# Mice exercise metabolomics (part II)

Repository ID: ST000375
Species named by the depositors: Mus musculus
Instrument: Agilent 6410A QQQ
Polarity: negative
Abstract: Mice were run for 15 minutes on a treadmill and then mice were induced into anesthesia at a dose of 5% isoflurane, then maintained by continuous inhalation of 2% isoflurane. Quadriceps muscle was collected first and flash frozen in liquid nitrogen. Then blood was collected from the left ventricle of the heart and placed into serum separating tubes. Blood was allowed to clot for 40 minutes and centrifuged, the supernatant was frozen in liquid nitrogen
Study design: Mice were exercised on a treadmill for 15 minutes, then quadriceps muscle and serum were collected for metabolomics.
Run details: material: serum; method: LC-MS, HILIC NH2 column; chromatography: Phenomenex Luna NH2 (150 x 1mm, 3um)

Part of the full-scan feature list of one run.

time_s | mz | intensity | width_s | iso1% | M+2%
1740 | 230.993 | 7.1e2 | 15 | - | -
1741 | 199.178 | 1.4e3 | 12 | - | -
1741 | 327.021 | 8.8e2 | 14 | - | -
1743 | 190.024 | 6.9e2 | 13 | - | -
1744 | 134.899 | 1.8e3 | 10 | - | -
1744 | 544.970 | 7.4e2 | 34 | - | -
1745 | 366.897 | 7.8e2 | 10 | - | -
1745 | 394.985 | 6.8e2 | 11 | - | -
1746 | 208.076 | 1.9e3 | 75 | - | -
1746 | 227.204 | 1.7e3 | 10 | - | -
1746 | 195.818 | 1.3e3 | 18 | - | -
1746 | 339.039 | 1.3e3 | 27 | - | -
1746 | 255.825 | 9.3e2 | 7 | - | -
1746 | 174.062 | 8.1e2 | 9 | - | -
1747 | 193.061 | 1.5e3 | 6 | - | -
1747 | 396.868 | 1.0e3 | 23 | - | -
1748 | 234.925 | 2.1e3 | 7 | - | -
1748 | 177.046 | 1.2e3 | 21 | - | -
1748 | 211.936 | 8.1e2 | 9 | - | -
1748 | 253.012 | 7.4e2 | 9 | - | -
1748 | 284.276 | 6.8e2 | 11 | - | -
1749 | 287.917 | 1.6e3 | 32 | - | -
1749 | 199.808 | 8.8e2 | 10 | - | -
1749 | 116.933 | 8.1e2 | 63 | - | -
1750 | 209.941 | 1.6e3 | 38 | - | -
1750 | 329.100 | 7.3e2 | 6 | - | -
1751 | 121.033 | 7.8e2 | 10 | - | -
1751 | 219.850 | 7.3e2 | 15 | - | -
1752 | 310.907 | 9.6e2 | 14 | - | -
1753 | 115.083 | 1.5e3 | 12 | - | -
1753 | 173.966 | 1.0e3 | 10 | - | -
1754 | 180.996 | 8.5e2 | 14 | - | -
1754 | 257.823 | 8.5e2 | 43 | - | -
1756 | 444.977 | 1.0e3 | 21 | - | -
1756 | 198.958 | 8.9e2 | 35 | - | -
1756 | 366.893 | 8.7e2 | 21 | - | -
1756 | 313.914 | 7.8e2 | 23 | - | -
1757 | 430.978 | 9.0e2 | 19 | - | -
1757 | 136.898 | 8.1e2 | 48 | - | -
1758 | 235.186 | 1.6e3 | 87 | - | -
1758 | 325.022 | 1.5e3 | 10 | - | -
1758 | 417.073 | 1.2e3 | 12 | - | -
1758 | 280.989 | 9.5e2 | 21 | - | -
1759 | 256.240 | 1.4e3 | 29 | - | -
1759 | 310.905 | 9.7e2 | 17 | - | -
1761 | 196.907 | 1.3e3 | 35 | - | -
1761 | 271.161 | 8.2e2 | 19 | - | -
1761 | 334.151 | 7.4e2 | 37 | - | -
1762 | 134.898 | 2.2e3 | 73 | - | -
1762 | 273.886 | 8.4e2 | 14 | - | -
1762 | 271.091 | 8.1e2 | 92 | - | -
1763 | 143.112 | 1.6e3 | 18 | - | -
1763 | 121.035 | 9.1e2 | 44 | - | -
1763 | 380.981 | 8.0e2 | 10 | - | -
1764 | 263.060 | 1.3e3 | 53 | - | -
1764 | 255.828 | 8.8e2 | 22 | - | -
1764 | 474.846 | 7.4e2 | 82 | - | -
1764 | 289.913 | 7.0e2 | 14 | - | -
1765 | 330.923 | 1.9e3 | 39 | - | -
1765 | 199.174 | 1.6e3 | 48 | - | -
1765 | 276.935 | 8.5e2 | 11 | - | -
1765 | 130.997 | 7.1e2 | 25 | - | -
1766 | 292.895 | 1.4e3 | 56 | - | -
1766 | 997.014 | 9.3e2 | 140 | - | -
1766 | 174.062 | 7.2e2 | 21 | - | -
1767 | 209.072 | 1.2e3 | 20 | - | -
1767 | 335.908 | 8.6e2 | 77 | - | -
1767 | 268.909 | 7.0e2 | 19 | - | -
1768 | 59.019 | 1.1e3 | 14 | - | -
1768 | 212.933 | 8.7e2 | 15 | - | -
1768 | 136.893 | 7.1e2 | 17 | - | -
1769 | 272.887 | 2.1e3 | 18 | - | -
1769 | 263.056 | 1.2e3 | 9 | - | -
1769 | 209.068 | 1.0e3 | 20 | - | -
1769 | 313.911 | 7.3e2 | 15 | - | -
1770 | 329.099 | 8.1e2 | 7 | - | -
1770 | 195.040 | 7.7e2 | 20 | - | -
1770 | 694.965 | 7.5e2 | 8 | - | -
1771 | 208.078 | 1.6e3 | 9 | - | -
1771 | 274.056 | 1.1e3 | 56 | - | -
1771 | 214.921 | 1.0e3 | 11 | - | -
1771 | 345.094 | 8.3e2 | 20 | - | -
1772 | 195.815 | 1.7e3 | 29 | - | -
1772 | 115.079 | 1.7e3 | 35 | - | -
1772 | 230.989 | 9.7e2 | 32 | - | -
1772 | 130.994 | 8.7e2 | 12 | - | -
1773 | 257.929 | 9.7e2 | 5 | - | -
1773 | 338.901 | 9.0e2 | 30 | - | -
1773 | 241.223 | 8.5e2 | 28 | - | -
1773 | 230.995 | 7.7e2 | 6 | - | -
1773 | 259.923 | 7.2e2 | 8 | - | -
1774 | 339.041 | 1.2e3 | 26 | - | -
1774 | 284.269 | 8.4e2 | 25 | - | -
1775 | 197.812 | 2.0e3 | 62 | - | -
1775 | 227.204 | 1.6e3 | 17 | - | -
1775 | 435.086 | 7.8e2 | 29 | - | -
1776 | 494.975 | 7.7e2 | 9 | - | -
1776 | 331.926 | 6.8e2 | 24 | - | -
1777 | 744.955 | 9.2e2 | 112 | - | -
1777 | 274.887 | 7.1e2 | 13 | - | -
1777 | 276.938 | 6.9e2 | 26 | - | -
1778 | 173.961 | 1.0e3 | 75 | - | -
1779 | 274.060 | 9.0e2 | 15 | - | -
1780 | 248.046 | 1.4e3 | 27 | - | -
1780 | 310.907 | 9.9e2 | 13 | - | -
1781 | 494.971 | 8.1e2 | 67 | - | -
1782 | 332.920 | 9.7e2 | 47 | - | -
1782 | 271.164 | 8.6e2 | 19 | - | -
1783 | 396.867 | 1.0e3 | 47 | - | -
1783 | 313.914 | 8.6e2 | 19 | - | -
1783 | 337.903 | 7.9e2 | 46 | - | -
1783 | 968.001 | 7.4e2 | 57 | - | -
1784 | 259.926 | 7.5e2 | 4 | - | -
1785 | 136.940 | 1.6e3 | 56 | - | -
1785 | 274.055 | 9.5e2 | 13 | - | -
1785 | 255.825 | 8.3e2 | 21 | - | -
1785 | 311.913 | 7.0e2 | 15 | - | -
1786 | 209.937 | 1.6e3 | 75 | - | -
1786 | 366.892 | 6.9e2 | 57 | - | -
1787 | 195.036 | 7.5e2 | 16 | - | -
1787 | 59.018 | 7.4e2 | 29 | - | -
1788 | 193.058 | 1.9e3 | 71 | - | -
1788 | 227.207 | 1.7e3 | 13 | - | -
1788 | 214.920 | 1.1e3 | 26 | - | -
1788 | 380.980 | 8.2e2 | 72 | - | -
1788 | 293.182 | 8.1e2 | 34 | - | -
1788 | 211.934 | 7.8e2 | 17 | - | -
1788 | 327.020 | 7.5e2 | 16 | - | -
1789 | 272.887 | 2.0e3 | 74 | - | -
1789 | 196.907 | 9.1e2 | 12 | - | -
1789 | 271.160 | 7.8e2 | 12 | - | -
1789 | 290.910 | 7.3e2 | 23 | - | -
1789 | 544.966 | 7.0e2 | 21 | - | -
1790 | 350.865 | 8.2e2 | 74 | - | -
1790 | 180.996 | 7.8e2 | 13 | - | -
1790 | 329.101 | 7.3e2 | 20 | - | -
1790 | 394.981 | 7.0e2 | 34 | - | -
1790 | 266.159 | 7.0e2 | 11 | - | -
1791 | 310.902 | 1.1e3 | 9 | - | -
1791 | 284.272 | 7.7e2 | 34 | - | -
1792 | 287.916 | 1.5e3 | 42 | - | -
1792 | 199.809 | 1.2e3 | 38 | - | -
1792 | 257.929 | 1.1e3 | 24 | - | -
1792 | 263.062 | 1.1e3 | 11 | - | -
1792 | 327.026 | 8.3e2 | 11 | - | -
1792 | 131.001 | 7.7e2 | 10 | - | -
1793 | 209.074 | 1.0e3 | 8 | - | -
1793 | 225.084 | 7.1e2 | 24 | - | -
1794 | 248.050 | 1.2e3 | 18 | - | -
1794 | 230.993 | 9.7e2 | 17 | - | -
1794 | 116.934 | 6.8e2 | 7 | - | -
1795 | 311.917 | 1.0e3 | 15 | - | -
1795 | 259.924 | 9.1e2 | 18 | - | -
1795 | 241.219 | 7.6e2 | 21 | - | -
1796 | 310.910 | 7.0e2 | 6 | - | -
1799 | 199.172 | 1.4e3 | 13 | - | -
1799 | 339.036 | 1.3e3 | 70 | - | -
1799 | 313.909 | 8.1e2 | 17 | - | -
1799 | 146.028 | 7.9e2 | 55 | - | -
1799 | 276.939 | 7.4e2 | 8 | - | -
1800 | 227.209 | 1.6e3 | 7 | - | -
1800 | 136.938 | 1.5e3 | 13 | - | -
1800 | 248.045 | 1.3e3 | 10 | - | -
1800 | 199.812 | 8.5e2 | 7 | - | -
1800 | 289.912 | 8.3e2 | 25 | - | -
1800 | 234.005 | 8.0e2 | 10 | - | -
1800 | 275.111 | 7.3e2 | 60 | - | -
1801 | 274.885 | 7.7e2 | 23 | - | -
1803 | 177.046 | 1.4e3 | 40 | - | -
1803 | 174.959 | 1.3e3 | 26 | - | -
1804 | 417.076 | 1.5e3 | 143 | - | -
1804 | 234.007 | 1.0e3 | 22 | - | -
1804 | 352.858 | 6.8e2 | 11 | - | -
1805 | 180.992 | 7.6e2 | 4 | - | -
1806 | 227.204 | 1.9e3 | 22 | - | -
1806 | 364.892 | 1.2e3 | 64 | - | -
1806 | 280.985 | 1.0e3 | 7 | - | -
1806 | 331.924 | 6.9e2 | 47 | - | -
1807 | 337.901 | 7.7e2 | 12 | - | -
1808 | 234.926 | 1.9e3 | 21 | - | -
1808 | 199.808 | 1.1e3 | 16 | - | -
1809 | 350.863 | 7.1e2 | 20 | - | -
1810 | 199.811 | 1.1e3 | 12 | - | -
1810 | 997.014 | 8.5e2 | 51 | - | -
1811 | 143.112 | 2.0e3 | 23 | - | -
1811 | 162.842 | 9.0e2 | 52 | - | -
1811 | 180.994 | 9.0e2 | 13 | - | -
1812 | 208.074 | 2.0e3 | 44 | - | -
1812 | 212.933 | 7.3e2 | 37 | - | -
1813 | 314.911 | 1.2e3 | 34 | - | -
1813 | 364.896 | 1.1e3 | 8 | - | -
1813 | 196.906 | 9.9e2 | 52 | - | -
1813 | 257.929 | 9.5e2 | 5 | - | -
1813 | 136.895 | 7.8e2 | 46 | - | -
1814 | 136.942 | 1.4e3 | 9 | - | -
1814 | 248.050 | 1.2e3 | 11 | - | -
1814 | 199.177 | 1.1e3 | 10 | - | -
1814 | 345.093 | 8.2e2 | 25 | - | -
1814 | 594.965 | 6.8e2 | 48 | - | -
1815 | 332.920 | 1.0e3 | 20 | - | -
1816 | 241.223 | 9.9e2 | 12 | - | -
1816 | 274.882 | 6.9e2 | 23 | - | -
1817 | 171.145 | 1.7e3 | 8 | - | -
1817 | 259.927 | 6.8e2 | 6 | - | -
1818 | 644.962 | 7.8e2 | 65 | - | -
1819 | 160.846 | 9.4e2 | 28 | - | -
1819 | 293.177 | 7.2e2 | 18 | - | -
1820 | 248.046 | 1.4e3 | 19 | - | -
1820 | 198.958 | 7.8e2 | 26 | - | -
1820 | 233.046 | 6.9e2 | 13 | - | -
1821 | 59.017 | 1.1e3 | 31 | - | -
1821 | 271.090 | 9.3e2 | 8 | - | -
1822 | 209.069 | 1.0e3 | 23 | - | -
1822 | 289.913 | 6.8e2 | 16 | - | -
1823 | 336.899 | 2.1e3 | 9 | 31 | -
1823 | 235.183 | 1.1e3 | 7 | - | -
1823 | 241.219 | 9.3e2 | 12 | - | -
1823 | 280.987 | 8.7e2 | 42 | - | -
1823 | 230.989 | 8.5e2 | 31 | - | -
1823 | 190.018 | 6.8e2 | 21 | - | -
1825 | 214.919 | 9.4e2 | 12 | - | -
1825 | 330.978 | 8.6e2 | 12 | - | -
1826 | 345.094 | 7.3e2 | 23 | - | -
1826 | 211.067 | 7.1e2 | 19 | - | -
1827 | 199.173 | 1.6e3 | 63 | - | -
1827 | 227.204 | 1.5e3 | 33 | - | -
1827 | 256.240 | 1.5e3 | 83 | - | -
1828 | 335.907 | 8.7e2 | 39 | - | -
1828 | 271.087 | 7.2e2 | 20 | - | -
1829 | 160.844 | 7.5e2 | 19 | - | -
1830 | 196.909 | 9.8e2 | 16 | - | -
1830 | 366.890 | 8.1e2 | 28 | - | -
1830 | 356.998 | 7.9e2 | 85 | - | -
1831 | 177.044 | 1.1e3 | 15 | - | -
1832 | 274.054 | 1.2e3 | 16 | - | -
1832 | 271.161 | 1.0e3 | 50 | - | -
1832 | 284.274 | 7.5e2 | 22 | - | -
1832 | 236.182 | 7.2e2 | 6 | - | -
1832 | 435.083 | 7.1e2 | 38 | - | -
1833 | 115.081 | 1.9e3 | 51 | - | -
1833 | 327.025 | 8.0e2 | 42 | - | -
1833 | 259.924 | 7.9e2 | 13 | - | -
1833 | 334.153 | 7.3e2 | 15 | - | -
1834 | 180.992 | 7.4e2 | 18 | - | -
1835 | 287.914 | 1.5e3 | 11 | - | -
1836 | 193.061 | 1.6e3 | 8 | - | -
1836 | 121.032 | 1.4e3 | 31 | - | -
1836 | 248.045 | 1.3e3 | 10 | - | -
1836 | 271.092 | 8.5e2 | 12 | - | -
1836 | 259.928 | 6.8e2 | 11 | - | -
1837 | 134.898 | 1.8e3 | 22 | - | -
1837 | 263.056 | 1.3e3 | 16 | - | -
1837 | 339.040 | 9.5e2 | 8 | - | -
1837 | 135.974 | 9.0e2 | 37 | - | -
1837 | 268.905 | 7.1e2 | 19 | - | -
1838 | 265.154 | 2.0e3 | 9 | - | -
1838 | 263.060 | 1.2e3 | 50 | - | -
1838 | 276.935 | 9.4e2 | 13 | - | -
1838 | 180.997 | 7.4e2 | 11 | - | -
1839 | 332.917 | 8.3e2 | 14 | - | -
1839 | 289.916 | 7.1e2 | 17 | - | -
1839 | 253.022 | 6.9e2 | 14 | - | -
1839 | 192.071 | 6.8e2 | 12 | - | -
1840 | 1040.037 | 1.0e3 | 109 | - | -
1840 | 444.981 | 7.2e2 | 37 | - | -
1841 | 314.908 | 1.4e3 | 72 | - | -
1841 | 199.807 | 1.2e3 | 33 | - | -
1841 | 214.920 | 9.6e2 | 14 | - | -
1841 | 241.220 | 8.0e2 | 18 | - | -
1841 | 155.949 | 6.8e2 | 31 | - | -
1842 | 310.905 | 9.2e2 | 45 | - | -
1842 | 350.863 | 7.4e2 | 29 | - | -
1843 | 292.891 | 1.2e3 | 9 | - | -
1845 | 494.973 | 8.2e2 | 21 | - | -
1846 | 329.096 | 8.0e2 | 50 | - | -
1846 | 185.154 | 7.3e2 | 7 | - | -
1847 | 257.933 | 9.2e2 | 9 | - | -
1847 | 160.842 | 7.8e2 | 8 | - | -
1848 | 143.110 | 1.7e3 | 29 | - | -
1848 | 341.039 | 9.4e2 | 7 | - | -
1848 | 129.093 | 9.0e2 | 6 | - | -
1849 | 197.811 | 2.1e3 | 41 | - | -
1850 | 332.921 | 9.5e2 | 35 | - | -
1850 | 190.022 | 8.8e2 | 16 | - | -
1850 | 594.965 | 7.2e2 | 62 | - | -
1851 | 233.930 | 2.0e3 | 16 | - | -
1852 | 265.151 | 1.8e3 | 18 | - | -
1852 | 59.020 | 9.9e2 | 10 | - | -
1852 | 331.103 | 8.1e2 | 13 | - | -
1853 | 313.913 | 7.6e2 | 53 | - | -
1854 | 143.113 | 2.1e3 | 13 | - | -
1854 | 193.062 | 1.7e3 | 12 | - | -
1854 | 209.940 | 1.5e3 | 16 | - | -
1854 | 160.848 | 9.2e2 | 14 | - | -
1854 | 234.007 | 8.6e2 | 35 | - | -
1854 | 644.967 | 7.9e2 | 8 | - | -
1855 | 173.965 | 1.0e3 | 12 | - | -
1855 | 327.021 | 8.7e2 | 38 | - | -
1855 | 129.098 | 8.5e2 | 13 | - | -
1856 | 336.899 | 2.2e3 | 14 | 31 | -
1856 | 257.927 | 9.1e2 | 21 | - | -
1857 | 274.054 | 1.1e3 | 37 | - | -
1857 | 230.992 | 8.7e2 | 11 | - | -
1857 | 271.088 | 7.9e2 | 9 | - | -
1857 | 329.094 | 7.8e2 | 7 | - | -
1858 | 115.083 | 1.5e3 | 10 | - | -
1858 | 287.915 | 1.4e3 | 31 | - | -
1858 | 196.907 | 1.0e3 | 17 | - | -
1858 | 135.977 | 7.4e2 | 14 | - | -
1859 | 263.057 | 1.3e3 | 7 | - | -
1859 | 330.976 | 9.5e2 | 22 | - | -
1859 | 335.906 | 7.1e2 | 34 | - | -
1859 | 195.039 | 6.8e2 | 14 | - | -
1860 | 248.050 | 1.4e3 | 17 | - | -
1861 | 272.885 | 1.9e3 | 29 | - | -
1862 | 174.959 | 1.4e3 | 33 | - | -
1862 | 214.920 | 9.5e2 | 12 | - | -
1863 | 162.844 | 7.9e2 | 25 | - | -
1864 | 316.065 | 8.5e2 | 25 | - | -
1865 | 171.141 | 1.9e3 | 22 | - | -
1865 | 214.917 | 9.2e2 | 20 | - | -
1865 | 435.084 | 6.8e2 | 20 | - | -
1866 | 234.926 | 1.9e3 | 16 | - | -
1866 | 227.208 | 1.3e3 | 17 | - | -
1866 | 59.016 | 9.4e2 | 28 | - | -
1866 | 396.870 | 8.5e2 | 26 | - | -
1868 | 325.023 | 1.6e3 | 76 | - | -
1868 | 644.961 | 7.7e2 | 77 | - | -
1869 | 115.079 | 1.9e3 | 38 | - | -
1869 | 143.110 | 1.8e3 | 20 | - | -
1869 | 265.149 | 1.5e3 | 16 | - | -
1869 | 136.939 | 1.4e3 | 54 | - | -
1869 | 130.996 | 9.2e2 | 29 | - | -
1869 | 234.009 | 8.3e2 | 9 | - | -
1870 | 195.814 | 2.0e3 | 86 | - | -
1870 | 208.075 | 1.9e3 | 28 | - | -
1871 | 177.043 | 1.2e3 | 29 | - | -
1872 | 330.922 | 2.0e3 | 86 | - | -
1872 | 339.037 | 1.3e3 | 38 | - | -
1872 | 364.890 | 1.2e3 | 19 | - | -
1872 | 313.911 | 7.9e2 | 16 | - | -
1873 | 417.082 | 1.2e3 | 8 | - | -
1873 | 121.032 | 1.2e3 | 20 | - | -
1873 | 345.097 | 8.2e2 | 8 | - | -
1873 | 276.937 | 7.3e2 | 17 | - | -
1873 | 135.973 | 7.0e2 | 22 | - | -
1874 | 134.897 | 2.2e3 | 28 | - | -
1874 | 345.091 | 8.6e2 | 52 | - | -
1874 | 241.219 | 8.4e2 | 6 | - | -
1874 | 310.905 | 8.0e2 | 28 | - | -
1874 | 311.913 | 7.6e2 | 15 | - | -
1875 | 193.059 | 1.7e3 | 8 | - | -
1875 | 292.896 | 1.0e3 | 35 | - | -
1875 | 694.957 | 9.1e2 | 197 | - | -
1876 | 209.937 | 1.5e3 | 24 | - | -
1876 | 325.021 | 1.5e3 | 13 | - | -
1876 | 350.863 | 7.2e2 | 18 | - | -
1877 | 180.992 | 8.5e2 | 40 | - | -
1877 | 130.994 | 8.1e2 | 19 | - | -
1878 | 195.812 | 2.0e3 | 13 | - | -
1878 | 248.049 | 1.9e3 | 8 | - | -
1878 | 271.088 | 7.5e2 | 16 | - | -
1878 | 345.090 | 6.8e2 | 8 | - | -
1879 | 234.004 | 7.3e2 | 11 | - | -
1880 | 336.901 | 1.9e3 | 16 | 30 | -
1880 | 233.929 | 1.9e3 | 6 | - | -
1880 | 248.044 | 1.6e3 | 7 | - | -
1880 | 162.840 | 7.8e2 | 8 | - | -
1881 | 196.905 | 9.1e2 | 13 | - | -
1882 | 193.055 | 1.8e3 | 7 | - | -
1882 | 235.183 | 1.3e3 | 31 | - | -
1882 | 417.078 | 1.3e3 | 6 | - | -
1882 | 310.902 | 7.9e2 | 8 | - | -
1883 | 141.017 | 9.7e2 | 7 | - | -
1883 | 289.912 | 9.2e2 | 52 | - | -
1883 | 855.977 | 8.6e2 | 9 | - | -
1883 | 211.063 | 7.2e2 | 8 | - | -
1884 | 292.892 | 1.1e3 | 5 | - | -
1891 | 195.039 | 7.4e2 | 7 | - | -
1892 | 345.092 | 1.0e3 | 59 | - | -
1892 | 259.923 | 8.3e2 | 17 | - | -
1892 | 253.021 | 6.9e2 | 33 | - | -
1893 | 364.891 | 1.1e3 | 15 | - | -
1893 | 313.910 | 8.2e2 | 4 | - | -
1893 | 311.912 | 7.8e2 | 21 | - | -
1893 | 160.846 | 7.1e2 | 6 | - | -
1893 | 354.856 | 7.0e2 | 5 | - | -
1894 | 314.907 | 1.3e3 | 12 | - | -
1894 | 339.033 | 1.1e3 | 7 | - | -
1894 | 365.033 | 8.4e2 | 14 | - | -
1895 | 329.095 | 8.9e2 | 10 | - | -
1895 | 396.868 | 8.1e2 | 38 | - | -
1895 | 968.000 | 8.1e2 | 63 | - | -
1895 | 435.091 | 8.0e2 | 11 | - | -
1896 | 233.929 | 2.0e3 | 13 | - | -
1896 | 199.808 | 1.3e3 | 30 | - | -
1896 | 263.058 | 1.2e3 | 16 | - | -
1896 | 130.996 | 9.3e2 | 10 | - | -
1897 | 234.925 | 1.7e3 | 23 | - | -
1897 | 209.938 | 1.3e3 | 28 | - | -
